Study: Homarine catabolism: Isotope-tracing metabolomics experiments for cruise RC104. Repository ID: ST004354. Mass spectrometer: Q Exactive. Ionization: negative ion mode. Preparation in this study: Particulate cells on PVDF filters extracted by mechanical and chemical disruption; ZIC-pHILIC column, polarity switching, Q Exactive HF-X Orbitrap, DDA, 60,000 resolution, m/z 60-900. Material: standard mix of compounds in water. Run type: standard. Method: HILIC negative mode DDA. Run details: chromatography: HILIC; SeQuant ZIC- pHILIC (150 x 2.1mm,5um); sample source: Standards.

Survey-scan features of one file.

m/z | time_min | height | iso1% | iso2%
212.1312 | 16.40 | 3.7e4 | - | -
246.9294 | 16.40 | 1.6e4 | - | -
232.9238 | 16.40 | 1.1e4 | - | -
194.9051 | 16.40 | 1.1e4 | - | -
141.0003 | 16.43 | 6.8e4 | - | -
212.8731 | 16.43 | 4.7e4 | - | -
211.2798 | 16.43 | 4.5e4 | - | -
270.9408 | 16.43 | 1.5e4 | - | -
214.9330 | 16.45 | 4.6e4 | - | -
138.0185 | 16.45 | 2.3e4 | - | -
283.8797 | 16.47 | 1.5e4 | - | -
241.9228 | 16.47 | 1.3e4 | - | -
295.8873 | 16.47 | 1.3e4 | - | -
63.9912 | 16.47 | 1.3e4 | - | -
157.0105 | 16.47 | 1.2e4 | - | -
92.9742 | 16.47 | 1.1e4 | - | -
133.9840 | 16.49 | 7.5e4 | - | -
264.9427 | 16.49 | 1.1e4 | - | -
61.0203 | 16.52 | 1.3e4 | - | -
268.9644 | 16.52 | 1.1e4 | - | -
98.9655 | 16.53 | 2.1e4 | - | -
228.9276 | 16.53 | 1.2e4 | - | -
286.9180 | 16.53 | 1.1e4 | - | -
121.0282 | 16.56 | 3.7e4 | - | -
274.9216 | 16.56 | 1.8e4 | - | -
199.9563 | 16.56 | 1.4e4 | - | -
212.3610 | 16.56 | 1.1e4 | - | -
211.2798 | 16.58 | 4.3e4 | - | -
99.0550 | 16.58 | 1.3e4 | - | -
256.9107 | 16.58 | 1.2e4 | - | -
157.0106 | 16.58 | 1.1e4 | - | -
212.0176 | 16.60 | 3.4e4 | - | -
262.9012 | 16.60 | 1.6e4 | - | -
282.8980 | 16.60 | 1.4e4 | - | -
332.9034 | 16.60 | 1.3e4 | - | -
78.9175 | 16.60 | 1.0e4 | - | -
61.0167 | 16.62 | 7.6e4 | - | -
143.9145 | 16.62 | 6.1e4 | - | -
146.0542 | 16.62 | 1.6e4 | - | -
266.9439 | 16.65 | 1.3e4 | - | -
